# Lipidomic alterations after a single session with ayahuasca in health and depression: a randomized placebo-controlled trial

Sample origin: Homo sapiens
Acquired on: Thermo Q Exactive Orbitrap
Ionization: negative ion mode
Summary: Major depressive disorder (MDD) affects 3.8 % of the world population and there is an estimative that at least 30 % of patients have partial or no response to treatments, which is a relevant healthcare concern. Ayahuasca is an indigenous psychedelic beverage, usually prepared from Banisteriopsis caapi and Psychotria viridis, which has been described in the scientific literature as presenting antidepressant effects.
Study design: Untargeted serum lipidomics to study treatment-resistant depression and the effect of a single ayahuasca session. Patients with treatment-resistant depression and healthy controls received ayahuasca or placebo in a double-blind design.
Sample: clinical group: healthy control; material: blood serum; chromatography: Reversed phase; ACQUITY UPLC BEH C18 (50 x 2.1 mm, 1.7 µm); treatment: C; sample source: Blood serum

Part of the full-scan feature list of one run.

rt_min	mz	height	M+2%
5.77	185.0278	8.2e4	-
5.77	111.0200	8.1e4	-
5.77	189.0072	7.3e4	-
5.78	371.1706	8.3e4	-
5.78	341.1960	8.1e4	-
5.78	347.8780	7.5e4	-
5.78	301.1656	7.3e4	-
5.78	359.2076	7.1e4	-
5.79	379.2521	3.7e5	-
5.79	285.2706	2.2e5	-
5.79	118.0411	1.0e5	-
5.79	345.1554	7.4e4	-
5.80	365.2669	3.9e5	-
5.80	217.0881	1.5e5	-
5.80	146.9597	1.4e5	-
5.80	249.1496	7.6e4	-
5.82	141.0112	2.8e5	-
5.82	465.2724	1.5e5	-
5.82	412.9503	9.6e4	-
5.82	344.9987	9.6e4	-
5.82	418.9128	8.1e4	-
5.82	487.2898	7.3e4	-
5.82	222.9765	6.7e4	-
5.83	188.9718	9.4e4	-
5.83	375.1661	7.7e4	-
5.83	379.0034	7.3e4	-
5.84	216.9855	6.6e4	-
5.84	300.9119	6.6e4	-
5.85	403.1971	8.7e4	-
5.85	129.0193	7.7e4	-
5.85	116.9285	7.2e4	-
5.85	149.0093	7.2e4	-
5.85	172.1060	7.1e4	-
5.86	223.0280	6.8e4	-
5.88	218.9631	8.2e4	-
5.89	259.1187	8.5e4	-
5.89	246.9940	8.4e4	-
5.89	167.0712	6.3e4	-
5.90	619.3002	9.1e4	-
5.90	357.1918	7.7e4	-
5.90	413.2206	7.4e4	-
5.91	407.2819	9.0e4	-
5.91	188.9718	8.1e4	-
5.93	231.9432	8.0e4	-
5.93	213.0767	7.3e4	-
5.93	513.3025	7.0e4	-
5.93	155.0050	6.7e4	-
5.93	465.3517	6.4e4	-
5.94	168.0301	9.7e4	-
5.94	233.9784	9.4e4	-
5.94	116.0798	8.0e4	-
5.94	225.1133	7.8e4	-
5.94	139.0070	7.3e4	-
5.94	100.9336	7.3e4	-
5.94	415.2334	6.8e4	-
5.94	229.0444	6.6e4	-
5.95	347.1710	8.1e4	-
5.95	522.2388	8.1e4	-
5.95	568.9476	7.9e4	-
5.95	316.9249	7.7e4	-
5.95	283.1915	7.2e4	-
5.95	428.9149	6.7e4	-
5.96	156.9514	1.1e5	-
5.96	255.9605	1.0e5	-
5.96	149.0606	8.7e4	-
5.96	508.8126	8.5e4	-
5.96	469.3109	8.3e4	-
5.96	127.0764	6.7e4	-
5.97	274.9621	1.1e5	-
5.97	492.2464	1.0e5	-
5.97	319.0337	6.8e4	-
5.99	369.3008	1.0e5	-
5.99	173.0453	8.3e4	-
5.99	184.0979	6.5e4	-
6.00	169.0169	8.7e4	-
6.01	257.1030	9.3e4	-
6.01	183.0046	9.1e4	-
6.01	490.8728	9.1e4	-
6.01	206.9804	8.9e4	-
6.02	113.0608	1.1e5	-
6.03	282.2521	1.1e5	-
6.03	239.0951	7.4e4	-
6.05	309.2798	8.0e4	-
6.05	161.0454	7.3e4	-
6.06	415.2335	7.8e4	-
6.06	361.1867	7.3e4	-
6.06	249.1495	6.7e4	-
6.06	213.1136	6.6e4	-
6.07	451.8751	7.3e4	-
6.07	424.8562	6.9e4	-
6.08	391.3157	9.1e4	-
6.08	845.6095	7.7e4	-
6.08	131.0612	7.0e4	-
6.10	408.8696	1.3e5	-
6.10	372.8654	1.1e5	-
6.10	352.9484	7.4e4	-
6.11	218.9632	7.9e4	-
6.11	331.1762	7.6e4	-
6.11	214.1895	6.7e4	-
6.12	259.1551	9.1e4	-
6.12	517.0030	7.3e4	-
6.13	146.9719	1.5e5	-
6.13	391.3055	1.0e5	-
6.13	513.3037	7.2e4	-
6.13	259.1187	7.0e4	-
6.13	298.1562	6.7e4	-
6.13	299.1862	6.6e4	-
6.13	327.2539	6.3e4	-
6.14	230.0280	9.7e4	-
6.14	229.1441	8.1e4	-
6.14	165.0406	7.7e4	-
6.14	418.9131	6.9e4	-
6.14	410.1619	6.5e4	-
6.16	283.1914	7.0e4	-
6.16	182.9886	6.9e4	-
6.16	142.0121	6.9e4	-
6.16	301.1291	6.6e4	-
6.17	216.9153	9.4e4	-
6.17	213.1133	6.8e4	-
6.18	146.9599	1.3e5	-
6.18	136.8630	9.4e4	-
6.18	347.8780	8.5e4	-
6.18	167.0712	7.3e4	-
6.19	141.0116	2.5e5	-
6.19	140.9862	9.6e4	-
6.19	375.1659	8.1e4	-
6.19	591.2799	8.1e4	-
6.19	161.0454	7.0e4	-
6.21	146.9714	1.3e5	-
6.21	285.2072	9.6e4	-
6.21	155.1076	9.5e4	-
6.21	157.0355	8.1e4	-
6.22	146.9183	7.7e4	-
6.22	117.0557	7.4e4	-
6.22	206.9804	7.1e4	-
6.22	568.9481	6.6e4	-
6.23	111.0200	6.7e4	-
6.24	401.2179	1.1e5	-
6.24	508.8129	7.9e4	-
6.24	320.9968	7.1e4	-
6.26	141.0115	2.9e5	-
6.26	300.0807	9.7e4	-
6.26	187.1339	8.1e4	-
6.26	189.9795	7.6e4	-
6.26	253.1443	6.7e4	-
6.26	255.9605	6.4e4	-
6.27	146.9600	1.5e5	-
6.27	140.9732	1.2e5	-
6.27	344.9988	9.5e4	-
6.27	234.9286	7.7e4	-
6.28	139.0070	1.0e5	-
6.28	123.0564	8.6e4	-
6.28	301.1293	6.6e4	-
6.28	188.0104	6.3e4	-
6.29	343.1760	8.3e4	-
6.29	257.2395	8.2e4	-
6.29	345.1553	7.9e4	-
6.30	209.0042	8.9e4	-
6.30	171.0663	7.6e4	-
6.30	332.8838	6.8e4	-
6.30	487.2901	6.6e4	-
6.32	403.3067	1.3e5	-
6.32	194.9280	9.4e4	-
6.32	172.1059	8.4e4	-
6.32	129.0193	8.3e4	-
6.32	216.9149	7.6e4	-
6.33	465.3419	1.7e5	-
6.33	125.9001	1.1e5	-
6.33	451.8756	1.0e5	-
6.33	845.6103	6.3e4	-
6.34	146.9720	1.4e5	-
6.34	381.3372	9.2e4	-
6.34	625.2371	8.0e4	-
6.34	218.9632	7.7e4	-
6.34	517.0031	7.7e4	-
6.34	389.1819	7.5e4	-
6.34	597.2559	7.5e4	-
6.35	554.3461	1.2e5	-
6.35	229.1078	7.7e4	-
6.35	298.2468	7.1e4	-
6.35	211.9315	6.9e4	-
6.36	465.2726	1.5e5	-
6.36	291.0073	7.2e4	-
6.36	508.8126	6.8e4	-
6.38	216.9188	1.4e5	-
6.38	336.9518	9.1e4	-
6.38	568.2259	8.4e4	-
6.38	572.8041	7.4e4	-
6.39	508.3568	8.7e4	-
6.39	357.1918	8.3e4	-
6.39	213.1133	8.2e4	-
6.39	375.1661	8.1e4	-
6.39	149.0094	8.1e4	-
6.39	217.0216	6.6e4	-
6.40	141.0112	2.8e5	-
6.40	146.9598	1.3e5	-
6.40	175.0974	9.4e4	-
6.40	413.2202	7.3e4	-
6.40	333.1553	6.8e4	-
6.40	147.9701	6.3e4	-
6.41	217.0858	1.0e5	-
6.41	469.3108	7.5e4	-
6.43	185.0277	7.7e4	-
6.44	173.0454	9.3e4	-
6.44	391.3160	7.9e4	-
6.44	371.1704	7.1e4	-
6.45	465.3418	1.6e5	-
6.45	140.9717	1.2e5	-
6.45	125.0431	9.4e4	-
6.45	412.8734	7.2e4	-
6.45	146.9185	7.0e4	-
6.46	424.8560	8.0e4	-
6.47	229.1442	9.0e4	-
6.47	233.9783	7.6e4	-
6.49	276.9312	1.1e5	-
6.49	403.1968	7.8e4	-
6.49	249.1495	6.4e4	-
6.50	141.0625	1.2e5	-
6.50	376.8912	7.1e4	-
6.50	301.1654	6.8e4	-
6.51	401.2181	1.1e5	-
6.51	469.3110	8.3e4	-
6.51	225.1494	6.5e4	-
6.52	122.0247	8.7e4	-
6.52	490.8728	8.3e4	-
6.52	597.2552	7.8e4	-
6.52	117.0557	7.7e4	-
6.52	391.3053	7.6e4	-
6.54	465.2727	1.6e5	-
6.54	146.9597	1.2e5	-
6.54	375.2933	1.0e5	-
6.54	112.0016	1.0e5	-
6.54	300.2625	8.7e4	-
6.54	217.0199	8.2e4	-
6.54	412.9504	7.3e4	-
6.54	513.3027	7.1e4	-
6.54	167.0713	7.0e4	-
6.54	139.0765	6.6e4	-
6.55	131.0614	7.8e4	-
6.55	467.3330	7.8e4	-
6.55	259.1187	7.4e4	-
6.55	433.2078	7.0e4	-
6.55	282.9480	6.5e4	-
6.56	248.0798	1.7e5	-
6.56	431.2282	8.5e4	-
6.56	116.9285	7.9e4	-
6.57	146.9710	1.4e5	-
6.57	111.0200	8.1e4	-
6.57	451.8750	7.5e4	-
6.57	343.1759	6.6e4	-
6.57	465.5747	6.2e4	-
6.59	372.8654	8.9e4	-
6.59	406.9362	8.6e4	-
6.59	188.9718	8.2e4	-
6.59	568.9478	6.3e4	-
6.60	216.9888	1.4e5	-
6.60	219.9991	9.7e4	-
6.60	165.0407	9.2e4	-
6.60	428.9149	8.7e4	-
6.60	371.1703	7.6e4	-
6.60	209.0672	7.1e4	-
6.61	298.2467	7.0e4	-
6.62	389.1818	1.1e5	-
6.62	569.2219	8.2e4	-
6.62	343.0367	6.7e4	-
6.63	146.9601	1.2e5	-
6.63	358.9513	8.6e4	-
6.63	131.0613	7.7e4	-
6.65	259.1550	7.7e4	-
6.65	303.1447	7.2e4	-
6.65	311.2954	6.9e4	-
6.65	193.0869	6.8e4	-
6.66	465.3342	1.3e5	-
6.66	171.0663	9.4e4	-
6.66	357.1919	9.3e4	-
6.66	271.2280	9.1e4	-
6.66	347.8780	8.9e4	-
6.66	445.2432	8.5e4	-
6.66	300.2625	7.4e4	-
6.66	291.0074	6.4e4	-
6.67	216.9160	1.3e5	-
6.67	255.1237	8.7e4	-
6.67	424.8562	6.7e4	-
6.68	412.8737	9.2e4	-
6.68	225.1493	8.8e4	-
6.68	111.0200	8.8e4	-
6.68	163.0764	7.5e4	-
6.68	522.2385	7.2e4	-
6.68	259.1187	7.1e4	-
6.68	146.9185	6.7e4	-
6.68	100.9335	6.4e4	-
6.70	465.3418	1.9e5	-
6.70	361.0117	1.1e5	-
6.70	217.1080	1.0e5	-
6.70	213.1134	8.3e4	-
6.70	287.0440	7.1e4	-
6.70	161.0454	7.0e4	-
6.70	113.0244	6.9e4	-
6.70	175.0973	6.8e4	-
6.71	141.0626	9.6e4	-
6.71	231.0872	9.0e4	-
6.71	513.3028	6.6e4	-
6.71	313.1293	6.2e4	-
6.72	146.9718	1.4e5	-
6.72	369.3008	9.1e4	-
6.72	492.2463	9.0e4	-
6.72	157.0355	8.7e4	-
6.72	230.9344	7.9e4	-
6.72	517.0031	6.5e4	-
6.73	407.2818	8.8e4	-
6.73	157.9941	6.6e4	-
6.76	387.2026	1.2e5	-
6.76	442.8663	1.1e5	-
6.76	136.8630	8.4e4	-
6.76	243.1964	6.7e4	-
6.76	550.8392	6.3e4	-
6.77	371.1705	9.6e4	-
6.77	183.0046	7.7e4	-
6.77	508.3560	6.7e4	-
6.79	146.9717	1.4e5	-
6.79	467.3330	7.5e4	-
6.81	140.9722	1.3e5	-
6.81	243.1601	9.7e4	-
6.81	139.0070	7.8e4	-
6.82	209.0042	8.9e4	-
6.82	316.9245	7.9e4	-
6.82	117.0557	7.6e4	-
6.82	487.2899	6.8e4	-
6.82	216.9857	6.8e4	-
6.83	217.0858	1.2e5	-
6.83	408.8694	1.1e5	-
6.83	225.1133	8.6e4	-
6.83	234.9285	7.5e4	-
6.83	251.1481	7.3e4	-
6.83	206.9804	7.2e4	-
6.84	391.3157	1.0e5	-
6.84	142.9097	9.4e4	-
6.85	141.0115	2.6e5	-
6.85	423.3842	1.1e5	-
6.85	225.1494	7.2e4	-
6.87	125.0431	8.2e4	-
6.87	301.1292	6.9e4	-
6.88	285.2071	8.8e4	-
6.88	352.9485	8.5e4	-
6.88	245.1030	8.5e4	-
6.88	217.0207	7.9e4	-
6.88	222.9764	7.5e4	-
6.88	290.9058	7.5e4	-
6.88	249.1496	6.3e4	-
6.89	568.2266	7.5e4	-
6.89	289.1294	7.4e4	-
6.89	341.1961	7.2e4	-
6.89	211.9313	7.1e4	-
6.89	300.0810	7.0e4	-
6.89	508.8124	7.0e4	-
6.89	572.8046	6.9e4	-
6.89	375.2023	6.9e4	-
6.89	221.0666	6.3e4	-
6.90	122.0248	8.5e4	-
6.90	183.0330	6.3e4	-
6.92	227.1289	1.1e5	-
6.92	146.9184	7.5e4	-
6.92	123.0564	7.4e4	-
6.92	625.2371	6.5e4	-
6.93	356.9770	9.7e4	-
6.93	127.0764	8.7e4	-
6.93	334.9927	6.3e4	-
6.94	141.0117	2.7e5	-
6.94	146.9598	1.4e5	-
6.94	361.0120	8.5e4	-
6.95	282.2520	8.8e4	-
6.95	145.0869	8.4e4	-
6.95	227.0925	6.6e4	-
6.95	185.0278	6.3e4	-
6.97	117.0557	6.4e4	-
6.98	146.9716	1.4e5	-
6.98	142.0119	8.3e4	-
6.98	286.9507	7.2e4	-
6.98	396.1461	6.6e4	-
6.99	255.9604	9.1e4	-
6.99	217.1079	8.4e4	-
6.99	161.0454	7.8e4	-
6.99	424.8561	7.7e4	-
6.99	492.2464	7.5e4	-
6.99	298.1565	7.5e4	-
6.99	100.9336	6.7e4	-
6.99	448.8463	6.4e4	-
7.00	547.3108	1.0e5	-
7.00	345.1552	8.9e4	-
7.00	407.2823	8.0e4	-
7.00	319.0336	7.0e4	-
7.01	233.9785	8.2e4	-
7.01	459.2602	7.4e4	-
7.01	189.0073	7.4e4	-
7.01	275.1500	6.9e4	-
7.01	298.2466	6.5e4	-
7.01	343.1762	6.4e4	-
7.03	237.9503	9.7e4	-
7.03	165.0407	7.4e4	-
7.03	391.3056	7.4e4	-
